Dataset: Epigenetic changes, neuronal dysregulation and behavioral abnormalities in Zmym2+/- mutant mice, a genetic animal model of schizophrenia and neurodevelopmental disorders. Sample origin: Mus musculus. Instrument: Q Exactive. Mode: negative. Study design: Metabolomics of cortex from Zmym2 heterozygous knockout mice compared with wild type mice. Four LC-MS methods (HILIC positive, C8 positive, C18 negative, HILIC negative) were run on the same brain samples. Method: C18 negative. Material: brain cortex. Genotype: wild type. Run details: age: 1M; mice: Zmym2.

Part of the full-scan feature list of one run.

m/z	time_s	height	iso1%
267.152	969	3.1e5	-
116.940	969	2.3e5	-
136.898	969	9.7e5	-
134.889	969	9.6e5	-
149.981	969	5.4e5	-
311.186	969	4.0e5	-
135.899	969	3.1e5	-
96.960	970	4.6e5	-
149.749	970	2.3e5	-
99.926	970	1.9e6	-
150.013	970	9.7e5	-
159.942	970	8.4e5	-
280.166	970	8.2e5	-
321.174	970	6.6e5	-
311.153	970	3.3e5	-
149.965	970	3.1e5	-
247.925	970	2.5e5	-
164.986	970	2.5e5	-
310.177	970	2.4e5	-
134.890	971	1.2e6	-
116.936	971	2.4e5	-
107.036	971	2.1e6	-
135.002	971	2.2e5	-
116.925	972	1.0e6	-
85.999	972	4.9e5	-
150.010	972	4.2e5	-
150.019	972	2.4e5	-
98.939	972	2.4e5	-
125.929	973	1.7e6	-
114.949	973	1.6e6	-
160.937	973	1.1e6	-
162.913	973	1.0e6	-
90.986	973	9.7e5	-
144.923	973	5.2e5	-
79.957	973	3.1e5	-
163.912	973	3.0e5	-
106.981	973	2.9e5	-
150.241	973	2.8e5	-
112.999	973	2.7e5	-
117.932	973	2.6e5	-
135.105	973	2.3e5	-
116.932	973	9.0e5	-
149.976	973	8.5e5	-
311.186	973	5.3e5	-
116.916	973	4.7e5	-
311.185	973	4.4e5	-
116.940	973	4.3e5	-
152.001	973	3.0e5	-
116.921	974	6.0e5	-
149.946	974	3.5e5	-
281.159	974	2.5e5	-
109.008	974	3.7e5	-
99.926	974	1.4e6	-
314.167	974	6.0e5	-
133.945	974	5.0e5	-
117.919	975	2.4e5	-
99.926	976	1.6e6	-
299.159	976	2.3e5	-
138.896	976	4.7e5	-
99.926	977	1.5e6	-
136.898	977	9.7e5	-
149.977	977	8.0e5	-
134.879	977	6.1e5	-
134.911	977	3.9e5	-
217.853	977	6.4e5	-
101.934	977	4.4e5	-
79.957	977	2.9e5	-
134.853	977	2.3e5	-
115.949	977	2.2e5	-
183.012	978	5.7e5	-
136.886	978	4.7e5	-
328.183	978	3.6e5	-
258.864	978	3.3e5	-
234.819	978	3.1e5	-
134.936	978	2.5e5	-
106.041	978	1.8e6	-
411.093	978	1.1e6	27
134.906	978	4.8e5	-
309.174	978	1.8e6	-
134.889	978	1.5e6	-
161.940	978	1.4e6	-
250.940	978	9.6e5	-
150.970	978	9.0e5	-
107.996	978	8.9e5	-
150.007	978	6.5e5	-
425.109	978	6.4e5	-
136.999	978	5.9e5	-
149.982	978	5.3e5	-
113.926	978	5.1e5	-
222.955	978	5.0e5	-
250.919	978	4.5e5	-
109.001	978	4.0e5	-
178.955	978	3.8e5	-
150.023	978	3.2e5	-
218.852	978	2.6e5	-
149.989	978	1.8e6	-
134.906	979	2.2e5	-
210.991	979	5.4e5	-
214.859	979	3.1e5	-
138.890	979	1.8e6	-
136.898	979	1.1e6	-
294.182	979	8.5e5	-
323.168	979	3.9e5	-
109.934	979	3.2e5	-
109.000	979	3.1e5	-
311.192	979	2.6e5	-
206.960	979	2.4e5	-
149.967	980	2.6e5	-
149.989	980	1.5e6	-
107.036	980	1.0e6	-
162.913	980	7.9e5	-
150.007	980	4.2e5	-
109.008	980	3.2e5	-
149.944	980	3.0e5	-
100.926	980	2.7e5	-
134.917	981	2.4e5	-
116.946	981	2.4e5	-
327.190	981	9.1e5	-
421.226	981	2.5e5	-
134.889	982	1.2e6	-
116.925	982	9.4e5	-
136.886	982	3.4e5	-
109.000	982	3.4e5	-
118.932	982	8.8e5	-
150.013	982	6.0e5	-
132.868	982	2.7e5	-
116.948	982	2.6e5	-
149.968	982	2.2e5	-
109.008	982	3.2e5	-
149.974	982	4.4e5	-
150.011	982	3.0e5	-
116.933	983	1.2e6	-
323.189	983	9.8e5	-
224.971	983	6.0e5	-
353.200	983	5.6e5	-
295.175	983	2.7e5	-
117.932	983	2.3e5	-
135.898	983	2.2e5	-
150.007	983	4.2e5	-
134.906	983	3.3e5	-
116.938	983	3.2e5	-
99.926	984	1.5e6	-
116.941	984	5.1e5	-
134.911	984	4.9e5	-
116.917	984	3.9e5	-
150.970	984	7.5e5	-
162.913	984	5.7e5	-
149.976	984	4.8e5	-
109.008	984	3.1e5	-
138.970	986	1.5e6	-
150.013	987	5.5e5	-
194.960	987	4.3e5	-
328.183	987	3.4e5	-
397.226	987	2.8e5	-
311.153	987	2.6e5	-
307.194	987	2.5e5	-
150.991	987	2.2e6	8
192.944	987	9.0e5	-
337.205	987	3.2e5	-
90.009	988	1.8e6	-
83.025	988	1.3e6	-
201.957	988	4.0e5	-
93.009	988	3.0e5	-
102.010	988	2.6e5	-
177.913	988	2.5e5	-
133.052	988	1.2e6	-
157.052	988	1.0e6	-
130.041	988	1.0e6	-
116.025	988	8.1e5	-
123.003	988	7.3e5	-
121.052	988	5.4e5	-
109.000	988	2.8e5	-
149.989	988	1.6e6	-
116.925	988	6.9e5	-
116.924	988	6.0e5	-
149.976	988	5.2e5	-
150.043	988	2.6e5	-
150.020	988	2.6e5	-
367.215	989	4.3e5	-
134.878	989	4.1e5	-
340.203	989	1.3e6	-
341.195	989	3.3e5	-
150.007	989	3.9e5	-
134.911	989	2.7e5	-
107.036	990	1.5e6	-
136.898	990	9.6e5	-
135.899	990	2.6e5	-
109.000	990	2.3e5	-
149.968	990	2.3e5	-
134.889	990	1.0e6	-
136.886	990	3.8e5	-
325.164	991	2.2e5	-
136.886	992	3.5e5	-
149.976	992	4.8e5	-
134.889	992	9.4e5	-
136.899	993	7.4e5	-
107.036	993	5.3e5	-
321.210	993	3.9e5	-
134.910	993	3.7e5	-
156.012	994	2.6e5	-
150.991	995	2.1e6	-
107.036	995	1.3e6	-
134.900	995	1.3e6	9
149.988	995	1.2e6	-
99.926	995	9.6e5	-
83.025	995	5.2e5	-
149.974	995	4.7e5	-
150.012	995	4.3e5	-
134.878	995	3.6e5	-
134.884	995	3.4e5	-
150.006	995	3.3e5	-
131.036	996	1.9e6	-
130.041	996	6.4e5	-
172.062	996	4.6e5	-
213.089	996	3.1e5	-
120.057	996	2.3e5	-
149.749	996	2.4e5	-
145.052	996	6.0e5	-
90.009	996	3.9e5	-
150.991	997	1.9e6	-
122.976	997	1.7e6	-
136.887	997	3.1e5	-
150.014	997	2.9e5	-
149.989	998	1.2e6	-
149.988	998	1.2e6	-
136.899	998	4.0e5	-
134.889	999	1.0e6	-
136.886	999	4.1e5	-
309.279	999	3.3e5	28
150.014	1000	2.4e5	-
134.890	1000	1.0e6	-
156.012	1000	3.8e5	-
136.899	1000	5.1e5	-
116.924	1001	3.0e5	-
131.036	1001	1.3e6	-
149.988	1001	1.1e6	-
145.052	1001	8.6e5	-
150.012	1001	5.3e5	-
90.009	1001	5.0e5	-
83.025	1001	4.5e5	-
134.910	1001	4.5e5	-
149.975	1001	4.4e5	-
134.879	1001	4.4e5	-
171.067	1001	2.4e5	-
121.052	1001	2.2e5	-
149.976	1003	4.3e5	-
136.899	1004	3.8e5	-
107.036	1004	6.2e5	-
83.025	1004	4.0e5	-
136.887	1004	3.2e5	-
138.890	1005	1.2e6	-
134.890	1005	8.4e5	-
150.013	1005	3.2e5	-
134.910	1005	3.1e5	-
116.924	1005	2.7e5	-
146.011	1005	2.0e6	-
122.976	1005	1.6e6	-
149.988	1005	1.1e6	-
134.889	1005	9.7e5	-
146.960	1005	4.8e5	-
149.978	1005	4.1e5	-
134.880	1005	4.0e5	-
149.945	1005	2.3e5	-
134.853	1005	2.3e5	-
156.012	1006	3.1e5	-
131.036	1006	1.4e6	-
145.052	1006	9.0e5	-
90.010	1006	4.5e5	-
136.899	1006	4.1e5	-
130.041	1006	3.9e5	-
83.025	1006	3.8e5	-
157.052	1006	3.5e5	-
118.041	1006	2.5e5	-
150.991	1008	1.4e6	6
99.926	1008	6.1e5	-
134.903	1008	3.2e5	-
136.886	1008	3.1e5	-
116.924	1008	2.9e5	-
106.041	1008	1.8e6	-
134.900	1008	8.8e5	-
134.917	1008	2.2e5	-
150.021	1008	2.2e5	-
90.009	1010	1.2e6	-
83.025	1010	9.9e5	-
120.057	1010	5.2e5	-
117.020	1010	4.5e5	-
156.012	1010	3.1e5	-
134.878	1010	4.6e5	-
134.909	1010	3.4e5	-
99.926	1010	7.0e5	-
149.975	1010	4.6e5	-
118.899	1010	2.3e5	-
138.895	1010	2.3e5	-
138.890	1011	1.1e6	-
134.902	1011	4.2e5	-
134.912	1011	2.4e5	-
99.926	1012	6.9e5	-
136.898	1012	5.8e5	-
107.036	1012	4.8e5	-
83.025	1012	3.8e5	-
150.991	1013	1.5e6	-
159.939	1013	1.1e6	-
116.924	1013	3.0e5	-
136.886	1013	2.9e5	-
134.000	1013	2.1e6	-
122.976	1013	1.5e6	-
138.890	1013	9.5e5	-
116.933	1013	2.7e5	-
136.886	1013	2.3e5	-
83.025	1014	1.0e6	-
90.009	1014	8.2e5	-
107.044	1014	7.9e5	-
117.020	1014	2.4e5	-
150.014	1015	2.5e5	-
149.979	1015	2.4e5	-
146.011	1016	1.6e6	-
114.949	1016	2.8e5	-
114.934	1017	1.5e6	-
122.976	1017	1.1e6	-
149.975	1017	4.1e5	-
134.880	1017	2.2e5	-
150.014	1017	2.4e5	-
107.036	1017	6.8e5	-
150.007	1017	3.0e5	-
145.052	1017	2.7e5	-
134.000	1018	2.2e6	-
146.011	1018	1.4e6	-
150.991	1018	1.3e6	-
149.989	1018	1.1e6	-
134.890	1018	6.5e5	-
118.927	1018	4.9e5	-
150.011	1018	4.4e5	-
134.909	1018	2.6e5	-
136.898	1020	3.2e5	-
201.957	1020	2.6e5	-
131.036	1020	4.6e5	-
83.025	1022	5.3e5	-
133.052	1022	3.2e5	-
90.009	1022	2.4e5	-
134.000	1022	2.2e6	-
150.991	1022	1.4e6	-
118.927	1022	4.5e5	-
99.926	1022	4.2e5	-
114.949	1022	2.7e5	-
150.008	1022	2.7e5	-
136.999	1023	2.3e5	-
145.052	1023	4.6e5	-
150.013	1023	3.4e5	-
107.036	1024	7.5e5	-
149.977	1024	2.8e5	-
117.929	1026	1.9e6	-
146.011	1026	1.2e6	-
114.934	1026	8.3e5	-
134.890	1026	3.8e5	-
99.926	1026	3.2e5	-
134.000	1027	2.0e6	-
146.011	1027	1.1e6	-
90.009	1028	4.4e5	-
136.898	1028	3.5e5	-
150.012	1028	2.8e5	-
99.926	1030	4.1e5	-
118.927	1030	2.9e5	-
150.991	1030	1.1e6	-
134.000	1031	2.1e6	-
146.011	1031	1.4e6	-
83.025	1031	9.8e5	-
131.036	1031	9.0e5	-
145.052	1031	7.5e5	-
133.052	1031	5.4e5	-
172.062	1031	3.6e5	-
92.025	1031	3.1e5	-
118.041	1031	3.0e5	-
171.067	1031	2.4e5	-
132.057	1031	2.4e5	-
121.052	1031	2.3e5	-
134.000	1033	1.8e6	-
130.041	1033	3.7e5	-
157.052	1033	3.3e5	-
120.057	1033	2.5e5	-
131.036	1034	1.1e6	6
90.009	1034	2.9e5	-
117.929	1034	8.7e5	-
131.036	1035	9.3e5	-
134.000	1035	1.6e6	-
134.889	1035	3.3e5	-
149.975	1035	2.9e5	-
136.898	1035	2.6e5	-
131.036	1036	9.1e5	-
90.009	1036	7.9e5	-
145.052	1036	4.6e5	-
92.025	1036	2.4e5	-
116.025	1036	2.4e5	-
133.052	1036	3.1e5	-
150.013	1036	2.2e5	-
107.036	1037	1.0e6	-
83.025	1037	6.0e5	-
156.012	1037	2.9e5	-
134.000	1037	2.1e6	-
149.989	1037	8.5e5	-
139.015	1037	3.2e5	-
